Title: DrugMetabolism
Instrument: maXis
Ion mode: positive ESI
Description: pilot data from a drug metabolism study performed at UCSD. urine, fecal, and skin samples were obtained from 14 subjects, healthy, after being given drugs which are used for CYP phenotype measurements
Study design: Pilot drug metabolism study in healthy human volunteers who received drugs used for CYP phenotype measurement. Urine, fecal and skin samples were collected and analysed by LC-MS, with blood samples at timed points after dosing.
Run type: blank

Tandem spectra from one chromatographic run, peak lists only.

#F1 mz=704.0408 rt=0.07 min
- 84.0809 [6]
- 226.9513 [5]
- 542.8558 [5]
- 546.9635 [4]
- 574.8738 [5]
- 589.2859 [6]
- 643.8137 [4]
- 644.0104 [100]
- 645.0132 [21]
- 678.9944 [5]

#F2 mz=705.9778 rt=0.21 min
- 83.0193 [4]
- 330.9411 [3]
- 424.0011 [3]
- 602.0609 [3]
- 605.7570 [4]
- 639.6938 [3]
- 644.0104 [100]
- 645.0110 [27]
- 646.0120 [7]
- 705.9828 [17]

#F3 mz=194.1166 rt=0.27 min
- 84.9607 [6]
- 97.0635 [10]
- 118.9408 [11]
- 119.0010 [8]
- 135.0441 [21]
- 184.9692 [7]
- 194.1192 [100]

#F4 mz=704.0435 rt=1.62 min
- 392.8803 [3]
- 557.7985 [3]
- 604.8024 [3]
- 617.9592 [3]
- 643.8654 [3]
- 644.0126 [100]
- 644.9687 [5]
- 645.0193 [12]
- 646.0192 [4]
- 646.7969 [4]

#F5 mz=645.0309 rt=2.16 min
- 83.0224 [100]
- 154.0477 [24]
- 351.9296 [23]
- 478.9319 [30]
- 539.4917 [35]
- 556.7443 [40]
- 640.5715 [35]

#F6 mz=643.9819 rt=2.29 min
- 156.9846 [50]
- 203.0866 [39]
- 294.9376 [36]
- 332.8206 [47]
- 426.9510 [41]
- 502.7509 [43]
- 574.4334 [47]
- 598.0607 [100]
- 598.8964 [37]
- 622.0285 [46]

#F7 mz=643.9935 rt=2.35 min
- 169.0153 [85]
- 246.9416 [100]
- 384.8948 [87]
- 444.9515 [87]
- 446.8525 [59]
- 474.8111 [67]
- 520.7854 [74]
- 543.8918 [69]
- 622.0239 [92]
- 640.9969 [64]

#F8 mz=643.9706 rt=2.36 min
- 143.0466 [39]
- 264.8823 [36]
- 374.9079 [41]
- 448.8449 [33]
- 488.0190 [42]
- 526.8262 [38]
- 537.8475 [56]
- 551.7579 [35]
- 580.8046 [40]
- 602.0216 [100]

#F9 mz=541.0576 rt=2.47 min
- 116.0301 [7]
- 156.0113 [33]
- 271.0328 [100]
- 272.0370 [14]
- 273.0223 [8]
- 290.9095 [9]
- 412.0837 [7]
- 482.9166 [8]
- 502.8683 [8]
- 533.2507 [12]

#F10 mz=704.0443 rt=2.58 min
- 80.9493 [10]
- 84.0723 [10]
- 246.0787 [7]
- 396.9212 [8]
- 581.7782 [8]
- 599.4583 [10]
- 631.8125 [9]
- 635.9144 [7]
- 644.0072 [100]
- 645.0128 [24]

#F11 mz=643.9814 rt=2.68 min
- 80.9472 [84]
- 135.0072 [84]
- 296.9186 [81]
- 357.7828 [60]
- 373.9852 [60]
- 400.1911 [77]
- 423.1454 [60]
- 522.9288 [79]
- 603.0244 [84]
- 641.9856 [100]

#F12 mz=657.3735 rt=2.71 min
- 486.8788 [9]
- 497.8666 [9]
- 526.9011 [5]
- 529.8629 [5]
- 614.8412 [7]
- 643.1775 [6]
- 654.4384 [6]
- 657.3760 [100]

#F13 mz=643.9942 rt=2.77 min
- 409.9078 [100]
- 416.9471 [53]
- 439.3069 [84]
- 486.7329 [58]
- 487.3529 [62]
- 496.7947 [56]
- 517.1860 [51]
- 517.8513 [60]
- 520.0508 [56]
- 540.8877 [60]

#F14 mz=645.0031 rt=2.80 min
- 220.9373 [96]
- 226.9514 [89]
- 254.9385 [57]
- 387.8572 [55]
- 452.7922 [66]
- 517.0591 [94]
- 554.9799 [100]
- 559.8211 [72]
- 572.7474 [57]
- 640.9940 [57]

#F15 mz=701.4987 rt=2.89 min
- 498.7993 [6]
- 559.8160 [5]
- 586.7274 [4]
- 618.3447 [6]
- 639.5487 [6]
- 640.9139 [5]
- 644.0123 [100]
- 662.6979 [8]
- 673.6522 [4]
- 701.4917 [28]

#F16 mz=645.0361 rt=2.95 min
- 255.8496 [67]
- 420.8246 [100]
- 427.9631 [41]
- 497.6596 [82]
- 497.8678 [82]
- 503.8721 [59]
- 512.9377 [41]
- 516.8282 [73]
- 546.8363 [63]
- 552.9401 [47]

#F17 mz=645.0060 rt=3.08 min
- 322.9991 [67]
- 352.9633 [76]
- 365.9272 [90]
- 380.8661 [59]
- 397.9401 [100]
- 448.8256 [51]
- 493.1116 [84]
- 544.7010 [51]
- 546.9490 [55]
- 645.0083 [71]

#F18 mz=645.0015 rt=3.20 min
- 132.9901 [69]
- 378.7828 [92]
- 443.8589 [100]
- 450.9212 [97]
- 454.0297 [67]
- 469.8691 [74]
- 535.3305 [87]
- 556.8710 [92]
- 562.9361 [77]
- 574.9485 [95]

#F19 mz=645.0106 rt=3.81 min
- 115.9641 [79]
- 184.8903 [87]
- 316.8173 [89]
- 426.2243 [87]
- 545.9950 [94]
- 564.8090 [72]
- 585.6567 [60]
- 599.9207 [91]
- 612.6451 [66]
- 645.0175 [100]

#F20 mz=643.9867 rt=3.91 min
- 89.0587 [82]
- 244.9535 [51]
- 262.8306 [51]
- 313.2181 [100]
- 340.8896 [53]
- 412.8452 [71]
- 489.2833 [61]
- 507.0158 [55]
- 515.7085 [51]
- 601.8365 [74]

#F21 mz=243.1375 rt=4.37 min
- 116.9740 [7]
- 192.8791 [4]
- 201.8387 [4]
- 201.9090 [5]
- 202.8937 [6]
- 213.8903 [11]
- 225.1885 [10]
- 232.9990 [7]
- 238.8841 [8]
- 243.1380 [100]

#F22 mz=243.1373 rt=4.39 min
- 105.1218 [3]
- 115.9607 [6]
- 175.8751 [5]
- 206.0592 [5]
- 215.8917 [4]
- 225.9160 [6]
- 230.8667 [13]
- 233.9027 [4]
- 240.0425 [6]
- 243.1373 [100]

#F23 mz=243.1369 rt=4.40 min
- 111.1069 [10]
- 115.9616 [8]
- 136.9869 [7]
- 156.8663 [9]
- 192.8642 [7]
- 215.8879 [10]
- 220.8603 [8]
- 230.8610 [6]
- 233.8993 [10]
- 243.1358 [100]

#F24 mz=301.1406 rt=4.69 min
- 97.0639 [11]
- 97.1006 [15]
- 98.1036 [10]
- 135.1167 [12]
- 167.1501 [10]
- 219.0277 [13]
- 235.8981 [11]
- 250.8607 [13]
- 299.2315 [12]
- 301.1443 [100]

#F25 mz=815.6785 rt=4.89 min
- 184.0726 [100]
- 256.0888 [6]
- 369.1978 [7]
- 391.1939 [7]
- 517.1679 [7]
- 559.7925 [7]
- 702.1219 [6]
- 705.1973 [7]
- 726.3298 [7]
- 813.6991 [11]

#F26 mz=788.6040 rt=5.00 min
- 104.1071 [8]
- 184.0327 [8]
- 184.0739 [100]
- 185.0810 [6]
- 190.9926 [7]
- 271.0323 [7]
- 417.7080 [6]
- 690.6298 [9]
- 722.0328 [7]
- 735.4700 [8]

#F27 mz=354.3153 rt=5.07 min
- 75.0262 [19]
- 95.0172 [21]
- 129.0741 [18]
- 145.1037 [26]
- 148.0903 [20]
- 313.2923 [39]
- 314.2962 [26]
- 331.3018 [100]
- 335.2982 [28]
- 352.3147 [32]

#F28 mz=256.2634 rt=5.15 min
- 81.0683 [7]
- 85.1029 [7]
- 119.9527 [8]
- 143.9834 [8]
- 190.0090 [7]
- 212.8984 [9]
- 233.8985 [16]
- 242.9659 [7]
- 251.8902 [6]
- 256.2661 [100]

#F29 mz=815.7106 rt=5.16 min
- 125.0010 [5]
- 184.0738 [100]
- 185.0765 [10]
- 441.2998 [2]
- 615.6165 [2]
- 729.4848 [2]
- 813.6833 [8]
- 815.6989 [13]

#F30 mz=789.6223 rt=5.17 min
- 120.0266 [8]
- 125.0008 [5]
- 184.0733 [100]
- 185.0764 [32]
- 320.0664 [5]
- 602.8188 [5]
- 652.5108 [6]
- 786.5920 [8]
- 787.6698 [26]
- 789.6199 [22]

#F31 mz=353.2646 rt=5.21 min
- 75.0270 [18]
- 101.0414 [18]
- 113.0783 [28]
- 145.1021 [16]
- 295.2820 [25]
- 313.2906 [44]
- 330.8665 [15]
- 331.3026 [100]
- 332.3062 [28]
- 333.3039 [16]

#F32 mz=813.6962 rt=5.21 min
- 80.9469 [3]
- 86.0950 [3]
- 146.9838 [3]
- 184.0732 [100]
- 185.0774 [11]
- 327.2684 [3]
- 619.5059 [4]
- 740.9233 [3]
- 790.1390 [3]
- 810.5946 [4]

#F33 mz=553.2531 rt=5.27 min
- 211.0682 [15]
- 256.0600 [9]
- 283.2883 [11]
- 356.0823 [10]
- 357.1754 [13]
- 405.3535 [12]
- 531.3057 [13]
- 550.6287 [100]
- 551.3484 [21]
- 551.6277 [17]

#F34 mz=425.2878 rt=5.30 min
- 128.9510 [10]
- 130.8836 [7]
- 186.9502 [12]
- 235.1377 [7]
- 284.8059 [7]
- 308.7854 [12]
- 382.7413 [7]
- 395.1531 [9]
- 423.2169 [9]
- 425.2872 [100]

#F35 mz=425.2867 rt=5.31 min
- 263.8366 [9]
- 264.7957 [10]
- 287.1589 [7]
- 326.7897 [7]
- 379.3167 [8]
- 383.2361 [7]
- 386.1696 [10]
- 422.3268 [7]
- 423.1548 [7]
- 425.2862 [100]

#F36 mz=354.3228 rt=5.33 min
- 97.1028 [13]
- 127.1012 [13]
- 131.0883 [22]
- 295.2949 [11]
- 313.2933 [40]
- 314.2977 [19]
- 331.3048 [100]
- 332.3075 [32]
- 349.3079 [24]
- 354.3231 [38]

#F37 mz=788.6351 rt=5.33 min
- 111.0194 [3]
- 184.0745 [100]
- 185.0764 [8]
- 186.0779 [4]
- 254.1430 [2]
- 524.3579 [2]
- 539.4704 [2]
- 784.5900 [3]
- 786.6049 [4]
- 786.6472 [3]

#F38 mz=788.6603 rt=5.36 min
- 184.0735 [100]
- 185.0741 [8]
- 284.8100 [3]
- 366.7987 [3]
- 575.4464 [3]
- 673.5854 [3]
- 703.9714 [2]
- 765.0413 [3]
- 785.5883 [3]
- 786.5967 [3]

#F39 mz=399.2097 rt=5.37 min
- 141.0358 [7]
- 156.1382 [11]
- 184.0741 [17]
- 245.0288 [9]
- 301.8009 [7]
- 310.9672 [7]
- 311.9777 [9]
- 351.8349 [7]
- 389.3018 [7]
- 399.2134 [100]

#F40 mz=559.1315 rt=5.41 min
- 135.1163 [7]
- 239.2366 [6]
- 249.8979 [6]
- 292.7982 [6]
- 301.2219 [13]
- 389.2943 [6]
- 399.0717 [7]
- 482.2587 [7]
- 512.8069 [6]
- 559.1306 [100]

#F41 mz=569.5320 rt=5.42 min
- 191.0022 [4]
- 239.2382 [4]
- 282.2799 [7]
- 311.3083 [6]
- 424.9900 [4]
- 551.5170 [12]
- 552.5151 [6]
- 566.5748 [7]
- 567.6119 [6]
- 569.5359 [100]

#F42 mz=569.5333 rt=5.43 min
- 178.8802 [2]
- 189.0331 [2]
- 202.8991 [2]
- 283.2727 [4]
- 300.3001 [2]
- 317.2507 [2]
- 551.5252 [8]
- 557.4347 [2]
- 566.6234 [3]
- 569.5330 [100]

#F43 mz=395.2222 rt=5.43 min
- 174.9900 [24]
- 189.0069 [39]
- 313.1642 [47]
- 315.1648 [44]
- 331.1789 [100]
- 349.1952 [38]
- 351.1812 [36]
- 367.1991 [58]
- 369.1976 [39]
- 372.2060 [38]

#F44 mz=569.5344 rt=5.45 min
- 282.2827 [9]
- 310.3119 [13]
- 311.3186 [17]
- 387.2061 [7]
- 431.8048 [7]
- 470.4113 [7]
- 501.9397 [7]
- 551.5320 [10]
- 566.5764 [15]
- 569.5333 [100]

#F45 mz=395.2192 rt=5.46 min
- 155.0376 [17]
- 173.0099 [16]
- 174.9889 [16]
- 313.1681 [24]
- 315.1654 [21]
- 331.1823 [100]
- 332.1819 [16]
- 349.1923 [32]
- 367.1969 [58]
- 372.2176 [28]

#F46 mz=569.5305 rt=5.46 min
- 184.8863 [8]
- 265.2738 [8]
- 282.2739 [6]
- 302.2130 [6]
- 334.2922 [7]
- 425.0727 [6]
- 481.0376 [6]
- 547.2306 [7]
- 566.5715 [12]
- 569.5280 [100]

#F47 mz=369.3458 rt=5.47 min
- 80.0564 [62]
- 109.1014 [72]
- 135.1149 [94]
- 147.1140 [100]
- 159.1184 [81]
- 163.1493 [61]
- 179.1827 [67]
- 189.1541 [57]
- 193.1948 [71]
- 287.2592 [58]

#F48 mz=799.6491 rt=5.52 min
- 184.0733 [100]
- 184.9525 [4]
- 185.0783 [9]
- 194.1194 [6]
- 284.8129 [6]
- 466.2386 [7]
- 471.2740 [5]
- 574.8308 [6]
- 710.6258 [4]
- 737.5683 [5]

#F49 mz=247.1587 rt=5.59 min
- 103.0742 [6]
- 124.0864 [100]
- 125.0931 [16]
- 150.0659 [7]
- 185.1295 [9]
- 191.9821 [7]
- 192.8778 [6]
- 217.8834 [7]
- 221.9218 [7]
- 247.1612 [8]

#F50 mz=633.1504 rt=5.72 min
- 90.9755 [5]
- 225.0341 [4]
- 247.1806 [5]
- 300.8337 [4]
- 357.0687 [6]
- 358.0662 [7]
- 371.1062 [7]
- 372.0994 [10]
- 373.0941 [5]
- 633.1497 [100]

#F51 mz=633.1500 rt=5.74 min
- 225.0592 [4]
- 237.1122 [4]
- 355.0703 [4]
- 357.0704 [8]
- 371.1010 [4]
- 372.1020 [4]
- 373.1004 [8]
- 538.7615 [4]
- 630.4057 [4]
- 633.1496 [100]

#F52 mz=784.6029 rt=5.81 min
- 124.0850 [8]
- 184.0268 [15]
- 184.0729 [100]
- 185.0067 [6]
- 185.0777 [10]
- 276.2804 [7]
- 363.8188 [8]
- 409.1246 [6]
- 605.2484 [6]
- 611.3175 [7]

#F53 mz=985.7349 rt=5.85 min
- 225.0446 [12]
- 337.1702 [100]
- 338.1713 [30]
- 339.1667 [29]
- 366.0468 [10]
- 547.5971 [10]
- 584.2733 [14]
- 818.6743 [10]
- 915.9460 [13]
- 936.8771 [13]

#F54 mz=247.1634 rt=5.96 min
- 80.9491 [8]
- 124.0874 [100]
- 125.0925 [9]
- 126.0304 [6]
- 126.0938 [7]
- 166.1272 [7]
- 193.1350 [6]
- 212.8795 [8]
- 230.1478 [8]
- 231.1315 [9]

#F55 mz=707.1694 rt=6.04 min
- 223.0627 [11]
- 224.0621 [5]
- 341.0161 [4]
- 355.0714 [5]
- 356.0704 [4]
- 357.0681 [5]
- 359.0717 [5]
- 371.0973 [9]
- 373.1007 [7]
- 707.1673 [100]

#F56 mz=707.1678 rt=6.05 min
- 281.0478 [5]
- 341.0192 [3]
- 356.0636 [3]
- 357.0688 [6]
- 371.0992 [10]
- 372.0984 [5]
- 373.1032 [4]
- 448.1159 [3]
- 654.1502 [3]
- 707.1697 [100]

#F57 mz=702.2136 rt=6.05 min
- 223.0676 [33]
- 281.0505 [21]
- 355.0696 [100]
- 356.0707 [29]
- 357.0677 [25]
- 359.0306 [32]
- 371.1035 [72]
- 372.0995 [30]
- 429.0869 [49]
- 445.1241 [36]

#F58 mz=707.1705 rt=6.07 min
- 297.0773 [5]
- 357.0619 [10]
- 358.0680 [5]
- 372.0970 [8]
- 373.1026 [8]
- 430.0890 [6]
- 446.1275 [6]
- 447.1249 [7]
- 703.5748 [4]
- 707.1730 [100]

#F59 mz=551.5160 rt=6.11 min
- 169.0461 [36]
- 190.9024 [35]
- 217.0363 [38]
- 296.2578 [92]
- 298.3383 [93]
- 299.3082 [100]
- 313.2881 [44]
- 491.7154 [36]
- 493.6664 [36]
- 549.9056 [34]

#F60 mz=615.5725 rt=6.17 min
- 80.9530 [14]
- 197.0126 [12]
- 244.8416 [11]
- 269.1359 [11]
- 331.9558 [12]
- 339.0921 [12]
- 449.0582 [12]
- 559.5260 [12]
- 600.4934 [11]
- 615.5789 [100]

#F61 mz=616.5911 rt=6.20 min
- 205.9558 [31]
- 215.9120 [26]
- 226.9129 [24]
- 230.9241 [34]
- 336.9472 [33]
- 413.9839 [29]
- 455.9872 [41]
- 539.9986 [48]
- 559.5410 [29]
- 616.5858 [100]

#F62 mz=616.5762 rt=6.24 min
- 94.1006 [38]
- 252.9278 [32]
- 291.2341 [51]
- 331.9572 [31]
- 371.0958 [46]
- 413.9713 [47]
- 539.9979 [36]
- 580.0041 [38]
- 613.3518 [36]
- 616.5807 [100]

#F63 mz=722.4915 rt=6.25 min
- 495.2688 [6]
- 496.2769 [6]
- 551.3344 [6]
- 607.4005 [8]
- 608.3986 [8]
- 663.4469 [16]
- 664.4776 [13]
- 665.4751 [7]
- 685.4358 [100]
- 686.4340 [32]

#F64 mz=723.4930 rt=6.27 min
- 383.1341 [5]
- 495.2659 [4]
- 551.3294 [5]
- 607.3940 [10]
- 663.4512 [16]
- 664.4488 [7]
- 665.4559 [5]
- 685.4368 [100]
- 686.4406 [28]
- 687.4370 [5]

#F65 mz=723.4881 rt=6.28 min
- 439.2015 [4]
- 495.2688 [6]
- 551.3269 [5]
- 552.3273 [4]
- 607.3969 [9]
- 663.4510 [17]
- 664.4541 [9]
- 685.4344 [100]
- 686.4370 [23]
- 687.4556 [5]

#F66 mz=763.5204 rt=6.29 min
- 80.9506 [9]
- 101.0703 [100]
- 102.1250 [9]
- 184.0758 [25]
- 272.8575 [8]
- 360.9636 [10]
- 366.8186 [9]
- 536.9551 [11]
- 593.3123 [11]
- 595.4208 [9]

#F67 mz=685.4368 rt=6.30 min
- 685.4362 [100]

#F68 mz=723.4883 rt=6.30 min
- 439.2043 [5]
- 495.2645 [9]
- 551.3319 [6]
- 607.3902 [14]
- 608.3990 [3]
- 663.4562 [22]
- 664.4622 [9]
- 685.4352 [100]
- 686.4387 [36]
- 687.4373 [7]

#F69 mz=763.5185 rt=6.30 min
- 101.0703 [100]
- 102.0735 [16]
- 133.0249 [10]
- 184.0719 [29]
- 393.2378 [10]
- 468.8292 [9]
- 476.9740 [9]
- 523.9605 [13]
- 761.5632 [10]
- 761.6227 [14]

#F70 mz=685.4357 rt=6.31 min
- 665.4604 [1]
- 685.4361 [100]

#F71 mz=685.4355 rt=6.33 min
- 685.3185 [1]
- 685.4363 [100]

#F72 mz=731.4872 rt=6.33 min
- 86.0931 [6]
- 115.9634 [6]
- 206.1405 [7]
- 380.1512 [6]
- 459.1548 [7]
- 607.3970 [16]
- 664.4557 [9]
- 686.4427 [77]
- 687.4423 [100]
- 688.4432 [21]

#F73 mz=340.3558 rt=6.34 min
- 95.0871 [13]
- 97.1032 [10]
- 155.1436 [9]
- 177.0655 [8]
- 199.0018 [8]
- 209.1562 [8]
- 303.3002 [15]
- 321.3122 [8]
- 338.3425 [29]
- 340.3599 [100]

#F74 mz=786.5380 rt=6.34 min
- 124.0868 [57]
- 125.0872 [12]
- 177.0908 [12]
- 184.0744 [100]
- 251.1131 [17]
- 607.4043 [18]
- 663.4564 [79]
- 664.4499 [25]
- 664.4791 [22]
- 784.5795 [12]

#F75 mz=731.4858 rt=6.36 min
- 146.0504 [4]
- 259.1302 [4]
- 335.2397 [4]
- 343.0548 [4]
- 663.4441 [5]
- 686.4366 [58]
- 687.4405 [100]
- 688.0707 [4]
- 688.4402 [12]
- 727.4642 [4]

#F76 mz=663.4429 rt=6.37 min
- 383.1424 [26]
- 439.1526 [7]
- 439.2036 [30]
- 495.2682 [100]
- 496.2734 [45]
- 551.3265 [85]
- 552.3287 [34]
- 607.3896 [81]
- 608.3920 [50]
- 609.4030 [19]

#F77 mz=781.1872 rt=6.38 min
- 124.0874 [12]
- 281.0528 [11]
- 355.0709 [10]
- 357.0715 [8]
- 371.1086 [12]
- 373.1072 [9]
- 429.0926 [12]
- 446.1254 [9]
- 447.1171 [10]
- 781.1882 [100]

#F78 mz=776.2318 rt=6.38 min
- 223.0647 [39]
- 299.0595 [30]
- 300.0575 [23]
- 355.0717 [58]
- 356.0710 [42]
- 359.0295 [65]
- 371.0995 [100]
- 372.1064 [34]
- 429.0837 [41]
- 445.1176 [27]

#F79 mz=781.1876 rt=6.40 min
- 223.0626 [6]
- 356.0725 [6]
- 357.0646 [6]
- 371.1038 [17]
- 372.1017 [12]
- 373.1009 [12]
- 374.1040 [5]
- 446.1241 [5]
- 447.1161 [6]
- 781.1887 [100]

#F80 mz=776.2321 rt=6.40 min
- 299.0610 [72]
- 341.0189 [40]
- 355.0717 [100]
- 359.0278 [44]
- 371.1037 [96]
- 372.1023 [42]
- 429.0885 [69]
- 430.0979 [44]
- 445.1206 [49]
- 503.1006 [49]

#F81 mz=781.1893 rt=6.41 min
- 299.0632 [8]
- 355.0672 [11]
- 356.0696 [11]
- 357.0653 [9]
- 371.1050 [19]
- 372.1010 [9]
- 373.0984 [7]
- 445.1169 [10]
- 447.1159 [8]
- 781.1851 [100]

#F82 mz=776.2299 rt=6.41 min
- 223.0672 [52]
- 281.0497 [38]
- 285.0123 [42]
- 299.0621 [42]
- 355.0671 [99]
- 356.0727 [39]
- 359.0278 [43]
- 371.0996 [100]
- 429.0846 [48]
- 445.1286 [39]

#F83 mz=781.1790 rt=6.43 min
- 355.0659 [9]
- 357.0702 [10]
- 371.1004 [15]
- 372.1024 [9]
- 373.1019 [11]
- 430.0923 [6]
- 446.1145 [8]
- 447.1211 [8]
- 521.1273 [5]
- 781.1855 [100]

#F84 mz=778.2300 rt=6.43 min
- 149.0449 [35]
- 223.0642 [38]
- 299.0634 [26]
- 341.0166 [26]
- 355.0688 [100]
- 356.0674 [49]
- 357.0665 [49]
- 371.1016 [55]
- 429.0935 [29]
- 445.1176 [34]

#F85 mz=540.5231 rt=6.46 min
- 281.2938 [35]
- 282.2812 [51]
- 283.2847 [9]
- 299.3060 [47]
- 300.3138 [7]
- 537.3242 [3]
- 537.4587 [3]
- 537.5382 [100]
- 538.3540 [3]
- 538.5434 [56]

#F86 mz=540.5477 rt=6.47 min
- 256.2604 [11]
- 281.2938 [36]
- 282.2777 [100]
- 283.2812 [11]
- 285.3014 [15]
- 299.3034 [23]
- 300.3095 [17]
- 311.2973 [13]
- 537.5365 [13]
- 538.5255 [14]

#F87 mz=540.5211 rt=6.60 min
- 280.3333 [9]
- 281.2960 [11]
- 282.2794 [100]
- 283.2823 [15]
- 299.3082 [32]
- 300.3090 [23]
- 312.2984 [13]
- 494.0029 [8]
- 537.5379 [29]
- 538.5358 [32]

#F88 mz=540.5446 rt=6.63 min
- 233.0670 [11]
- 256.2693 [20]
- 281.2965 [40]
- 282.2782 [100]
- 283.2836 [31]
- 284.2567 [11]
- 299.3064 [38]
- 537.5270 [47]
- 538.5453 [28]
- 540.5372 [93]

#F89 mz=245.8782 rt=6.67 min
- 80.9477 [6]
- 116.9673 [4]
- 124.0861 [100]
- 125.0897 [5]
- 148.0827 [4]
- 179.9789 [6]
- 186.8903 [4]
- 189.1160 [4]
- 244.1802 [5]
- 244.2272 [4]

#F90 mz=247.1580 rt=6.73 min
- 80.9472 [6]
- 124.0874 [100]
- 125.0884 [14]
- 165.1186 [6]
- 194.8642 [8]
- 205.8632 [6]
- 206.1429 [12]
- 217.8888 [6]
- 235.8992 [6]

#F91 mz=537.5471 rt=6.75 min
- 256.2632 [15]
- 281.2975 [50]
- 282.2794 [100]
- 283.2700 [9]
- 299.3024 [52]
- 311.2950 [18]
- 381.7954 [14]
- 520.5320 [10]
- 535.4963 [9]
- 537.5423 [46]

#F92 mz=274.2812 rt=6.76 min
- 80.9479 [7]
- 90.9998 [12]
- 176.9819 [5]
- 254.1417 [6]
- 255.2453 [8]
- 256.2096 [4]
- 274.2775 [100]

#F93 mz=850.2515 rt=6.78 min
- 223.0652 [20]
- 281.0522 [27]
- 299.0629 [26]
- 341.0167 [24]
- 355.0711 [100]
- 356.0671 [35]
- 371.1045 [71]
- 372.1052 [33]
- 429.0861 [23]
- 445.1251 [51]

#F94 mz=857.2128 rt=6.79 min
- 347.1180 [5]
- 356.0666 [12]
- 371.1055 [7]
- 373.1039 [5]
- 374.0937 [7]
- 447.1561 [7]
- 506.1170 [8]
- 855.0034 [7]
- 855.2072 [100]
- 857.2008 [54]

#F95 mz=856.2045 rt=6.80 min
- 300.0684 [11]
- 343.0141 [13]
- 355.0679 [24]
- 356.0766 [16]
- 357.0840 [12]
- 371.0981 [25]
- 372.0942 [15]
- 373.0981 [22]
- 375.0905 [10]
- 856.2115 [100]

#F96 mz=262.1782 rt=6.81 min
- 80.9485 [5]
- 132.9750 [7]
- 178.1445 [11]
- 220.8604 [11]
- 234.9000 [10]
- 262.1800 [100]

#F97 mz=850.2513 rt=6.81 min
- 341.0223 [22]
- 355.0696 [88]
- 356.0726 [30]
- 357.0685 [17]
- 371.1041 [100]
- 372.1064 [23]
- 373.0978 [21]
- 429.0850 [32]
- 445.1234 [36]
- 446.1178 [27]

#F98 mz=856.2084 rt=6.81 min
- 297.0895 [19]
- 342.0176 [12]
- 355.0699 [27]
- 356.0694 [30]
- 357.0701 [24]
- 372.0944 [12]
- 373.1071 [18]
- 445.1241 [26]
- 448.1239 [12]
- 856.2054 [100]

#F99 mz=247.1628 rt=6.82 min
- 80.9451 [3]
- 82.9428 [7]
- 118.9673 [7]
- 124.0869 [100]
- 149.1327 [10]
- 206.1420 [5]
- 206.9039 [4]
- 222.8678 [9]
- 232.8604 [5]
- 247.1642 [23]

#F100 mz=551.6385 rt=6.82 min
- 268.2617 [60]
- 283.2772 [88]
- 297.3109 [56]
- 300.3382 [65]
- 306.9628 [63]
- 313.1906 [63]
- 323.1266 [95]
- 385.2315 [61]
- 437.2211 [100]
- 509.0785 [61]
